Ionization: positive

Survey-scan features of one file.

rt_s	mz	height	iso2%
940	740.640	1.5e1	-
940	500.492	1.3e1	-
940	301.131	1.2e1	-
940	384.329	1.2e1	-
940	571.577	9.5e0	-
940	632.570	5.5e1	-
940	666.640	3.5e1	-
940	383.258	2.4e1	-
940	698.612	2.3e1	-
940	453.762	1.7e1	-
941	522.475	5.7e1	-
941	520.459	3.9e1	-
941	482.440	2.5e1	-
941	747.647	1.2e1	-
941	658.583	4.6e1	-
941	560.483	3.9e1	-
941	537.490	3.3e1	-
941	480.432	1.7e1	-
941	136.026	1.5e1	-
941	742.689	1.3e1	-
942	529.336	3.8e1	-
942	115.970	3.0e1	-
942	506.438	2.9e1	-
942	559.461	1.9e1	-
942	618.387	1.3e1	-
942	226.946	1.2e1	-
942	605.543	4.1e1	-
942	498.483	3.4e1	-
942	492.425	2.4e1	-
942	673.603	2.3e1	-
942	514.498	2.2e1	-
942	471.310	2.0e1	-
943	602.531	5.3e1	-
943	113.022	5.2e1	-
943	565.516	4.5e1	-
943	614.512	3.8e1	-
943	549.478	3.8e1	-
943	581.546	3.5e1	-
943	273.161	2.9e1	-
943	146.982	2.9e1	-
943	568.404	2.0e1	-
943	660.596	5.4e1	-
943	186.983	4.5e1	-
943	619.559	3.7e1	-
943	555.530	3.4e1	-
943	511.473	2.7e1	-
943	541.516	2.2e1	-
943	598.593	1.8e1	-
943	138.985	1.5e1	-
943	147.942	1.4e1	-
944	650.616	5.4e1	-
944	512.491	4.8e1	-
944	560.490	4.6e1	-
944	510.474	4.3e1	-
944	633.563	3.3e1	-
944	684.595	2.2e1	-
944	533.458	1.9e1	-
944	551.505	3.7e1	-
944	623.582	3.6e1	-
944	523.482	2.8e1	-
944	468.426	1.7e1	-
944	476.394	6.1e0	-
945	574.490	4.8e1	-
945	586.499	4.1e1	-
945	688.620	3.9e1	-
945	573.365	2.9e1	-
945	103.964	2.3e1	-
945	101.015	2.1e1	-
945	698.617	2.1e1	-
945	557.465	1.5e1	-
945	678.631	4.4e1	-
945	665.627	3.8e1	-
945	653.631	2.4e1	-
945	273.164	2.1e1	-
945	507.438	1.9e1	-
945	149.030	1.1e1	-
946	676.630	4.4e1	-
946	570.535	4.2e1	-
946	600.510	3.9e1	-
946	663.600	3.7e1	-
946	507.240	3.4e1	-
946	601.513	3.0e1	-
946	568.413	2.7e1	-
946	142.997	2.3e1	-
946	671.571	2.1e1	-
946	724.625	2.0e1	-
946	486.473	1.5e1	-
946	563.499	3.5e1	-
946	102.096	1.3e1	-
946	124.093	7.1e0	-
947	596.577	5.1e1	-
947	704.641	3.1e1	-
947	500.490	2.0e1	-
947	559.456	1.1e1	-
947	100.963	1.0e1	-
947	117.968	1.0e1	-
947	395.204	4.9e1	-
947	649.589	4.6e1	-
947	520.447	4.1e1	-
947	496.460	3.6e1	-
947	643.562	2.7e1	-
947	499.473	1.8e1	-
947	215.122	1.7e1	-
948	537.483	3.5e1	-
948	706.667	2.7e1	-
948	551.498	4.3e1	-
948	654.576	3.7e1	-
948	689.627	3.5e1	-
948	542.518	2.9e1	-
948	533.445	1.6e1	-
948	472.463	1.6e1	-
948	185.117	1.0e1	-
949	567.533	5.5e1	-
949	532.458	2.8e1	-
949	629.529	2.6e1	-
949	421.307	8.1e0	-
949	602.524	5.5e1	-
949	631.550	3.3e1	-
949	647.578	3.3e1	-
949	927.178	2.1e1	-
949	457.265	1.6e1	-
949	466.408	1.3e1	-
950	644.572	5.6e1	-
950	605.541	4.9e1	-
950	664.629	4.5e1	-
950	577.502	3.8e1	-
950	651.624	3.5e1	-
950	186.978	3.2e1	-
950	229.139	2.9e1	-
950	528.533	2.4e1	-
950	515.357	2.2e1	-
950	717.637	2.2e1	-
950	697.569	1.8e1	-
950	158.967	1.4e1	-
950	649.597	3.8e1	-
950	558.480	2.4e1	-
951	596.566	5.5e1	-
951	676.614	4.5e1	-
951	652.624	4.2e1	-
951	672.593	3.6e1	-
951	413.253	3.2e1	-
951	625.605	3.2e1	-
951	442.292	1.9e1	-
951	110.023	8.1e0	-
951	548.491	5.0e1	-
951	619.550	5.0e1	-
951	593.543	4.9e1	-
951	512.486	3.9e1	-
951	182.962	3.9e1	-
951	563.490	3.9e1	-
951	539.510	3.6e1	-
951	561.485	2.9e1	-
951	598.582	2.7e1	-
951	601.507	2.7e1	-
951	547.465	2.7e1	-
951	101.513	2.0e1	-
951	495.428	1.9e1	-
951	245.881	1.7e1	-
951	470.439	1.5e1	-
952	485.312	5.5e1	-
952	650.613	5.5e1	-
952	623.581	4.4e1	-
952	637.599	4.1e1	-
952	587.499	2.4e1	-
952	142.995	2.2e1	-
952	742.646	2.1e1	-
952	507.449	1.2e1	-
952	716.153	1.0e1	-
952	485.318	5.1e1	-
952	522.466	4.5e1	-
952	614.514	4.1e1	-
952	546.467	3.9e1	-
952	716.648	3.1e1	-
952	928.193	1.4e1	-
952	478.407	1.2e1	-
953	508.437	5.9e1	-
953	644.558	5.2e1	-
953	572.479	3.1e1	-
953	673.603	2.2e1	-
953	687.610	2.1e1	-
953	658.576	4.4e1	-
953	621.562	3.7e1	-
953	665.610	3.6e1	-
953	496.452	3.3e1	-
953	520.454	3.2e1	-
953	245.873	1.7e1	-
953	543.530	1.3e1	-
953	162.913	1.2e1	-
954	534.468	4.7e1	-
954	617.545	4.0e1	-
954	565.503	3.8e1	-
954	706.664	3.7e1	-
954	528.525	2.5e1	-
954	100.018	2.4e1	-
954	507.230	2.1e1	-
954	492.425	1.8e1	-
954	740.656	1.7e1	-
954	704.650	3.3e1	-
954	629.540	2.7e1	-
954	494.449	2.2e1	-
954	927.160	2.2e1	-
954	527.502	1.8e1	-
954	105.962	1.1e1	-
955	397.277	5.7e1	-
955	595.551	4.7e1	-
955	146.980	2.7e1	-
955	715.643	1.5e1	-
955	630.554	5.9e1	-
955	397.270	5.1e1	-
955	579.524	4.9e1	-
955	539.502	4.2e1	-
955	643.550	3.0e1	-
955	338.328	2.5e1	-
955	770.675	1.4e1	-
955	124.087	1.0e1	-
956	563.490	4.7e1	-
956	589.519	3.5e1	-
956	612.592	2.9e1	-
956	223.982	2.8e1	-
956	575.495	2.4e1	-
956	742.655	2.1e1	-
956	579.533	5.6e1	-
956	658.585	5.0e1	-
956	141.985	4.6e1	-
956	666.639	4.1e1	-
956	436.346	2.3e1	-
956	215.125	1.9e1	-
956	927.186	1.7e1	-
957	674.617	4.8e1	-
957	593.536	4.7e1	-
957	676.621	4.6e1	-
957	603.527	4.1e1	-
957	631.544	3.7e1	-
957	537.491	3.2e1	-
957	498.465	3.1e1	-
957	523.477	2.8e1	-
957	482.436	2.4e1	-
957	507.247	1.7e1	-
957	486.334	1.5e1	-
957	727.637	1.4e1	-
957	450.385	1.3e1	-
957	571.449	1.1e1	-
957	635.588	4.9e1	-
957	654.582	3.9e1	-
957	702.643	3.6e1	-
957	508.463	3.5e1	-
957	529.351	2.6e1	-
957	612.491	2.6e1	-
957	734.678	2.5e1	-
957	621.390	2.2e1	-
957	504.422	1.9e1	-
958	644.566	5.8e1	-
958	526.499	5.5e1	-
958	628.541	4.5e1	-
958	673.596	3.6e1	-
958	716.633	3.3e1	-
958	285.293	2.7e1	-
958	532.443	2.6e1	-
958	442.297	1.8e1	-
958	759.655	1.7e1	-
958	129.991	1.6e1	-
958	510.470	5.1e1	-
958	184.987	4.7e1	-
958	555.547	2.9e1	-
958	654.557	2.9e1	-
958	273.160	2.6e1	-
958	171.148	1.0e1	-
959	670.585	3.7e1	-
959	663.603	3.5e1	-
959	229.140	2.4e1	-
959	688.623	4.6e1	-
959	614.534	4.3e1	-
959	675.601	3.3e1	-
959	651.613	3.2e1	-
959	659.569	3.0e1	-
959	730.658	2.9e1	-
959	484.456	2.4e1	-
959	398.280	1.8e1	-
959	513.480	1.6e1	-
960	522.472	5.0e1	-
960	575.485	3.0e1	-
960	498.481	2.7e1	-
960	714.628	2.6e1	-
960	470.456	2.3e1	-
960	717.662	1.7e1	-
960	468.426	1.5e1	-
960	638.619	5.7e1	-
960	676.614	5.6e1	-
960	591.528	4.9e1	-
960	609.573	4.6e1	-
960	672.589	4.4e1	-
960	598.568	3.9e1	-
960	645.575	3.4e1	-
960	572.479	3.0e1	-
960	226.946	1.8e1	-
960	170.093	1.2e1	-
961	565.514	4.2e1	-
961	561.478	2.5e1	-
961	112.522	2.5e1	-
961	640.643	2.1e1	-
961	766.653	1.4e1	-
961	588.502	4.8e1	-
961	642.556	4.1e1	-
961	182.965	3.0e1	-
961	145.959	2.6e1	-
961	544.436	2.2e1	-
961	284.908	1.6e1	-
962	520.445	3.9e1	-
962	696.604	3.1e1	-
962	671.586	2.3e1	-
962	547.480	2.1e1	-
962	756.653	1.4e1	-
962	630.554	5.4e1	-
962	700.605	4.4e1	-
962	140.997	3.8e1	-
962	631.560	3.7e1	-
962	599.476	1.9e1	-
962	182.189	1.9e1	-
962	422.346	9.1e0	-
963	581.545	4.9e1	-
963	605.539	4.9e1	-
963	522.465	4.6e1	-
963	643.550	3.8e1	-
963	141.988	3.2e1	-
963	563.492	3.1e1	-
963	518.432	2.6e1	-
963	541.521	2.5e1	-
963	511.463	1.9e1	-
963	559.469	1.7e1	-
963	477.392	9.2e0	-
964	583.561	3.5e1	-
964	673.587	3.5e1	-
964	549.480	2.3e1	-
964	158.964	2.2e1	-
964	496.450	3.5e1	-
964	615.529	3.1e1	-
964	482.446	2.4e1	-
964	129.994	1.9e1	-
965	558.469	2.8e1	-
965	679.648	2.8e1	-
965	511.481	2.6e1	-
965	742.651	1.9e1	-
965	602.530	5.7e1	-
965	111.524	4.4e1	-
965	656.572	4.1e1	-
965	691.636	2.7e1	-
965	301.135	1.5e1	-
965	105.960	1.0e1	-
966	595.560	4.9e1	-
966	619.554	4.9e1	-
966	674.614	4.4e1	-
966	147.938	1.2e1	-
966	652.623	5.5e1	-
966	607.561	4.9e1	-
966	642.531	3.7e1	-
966	146.983	3.2e1	-
966	687.615	2.8e1	-
966	338.323	2.5e1	-
966	528.519	2.0e1	-
966	393.286	1.4e1	-
966	170.097	1.3e1	-
967	536.478	5.9e1	-
967	616.542	5.5e1	-
967	609.564	4.8e1	-
967	644.561	4.7e1	-
967	684.594	3.3e1	-
967	611.601	2.1e1	-
967	103.961	2.4e1	-
967	740.621	2.2e1	-
967	229.134	2.2e1	-
967	158.969	2.2e1	-
967	170.102	1.6e1	-
968	666.634	4.8e1	-
968	678.641	4.8e1	-
968	626.609	3.3e1	-
968	744.654	2.6e1	-
968	734.684	2.3e1	-
968	547.473	2.1e1	-
968	703.653	1.9e1	-
968	100.019	1.7e1	-
968	683.581	1.4e1	-
968	124.091	1.2e1	-
968	614.522	4.8e1	-
968	661.598	4.4e1	-
968	688.623	3.9e1	-
968	226.954	3.5e1	-
968	498.470	3.1e1	-
968	613.487	2.8e1	-
968	497.467	1.8e1	-
968	503.403	1.3e1	-
968	102.142	1.1e1	-
969	184.986	4.8e1	-
969	575.492	3.7e1	-
969	645.560	3.7e1	-
969	215.122	2.8e1	-
969	146.987	2.7e1	-
969	697.595	2.3e1	-
969	284.282	1.2e1	-
969	638.611	5.8e1	-
969	574.500	5.2e1	-
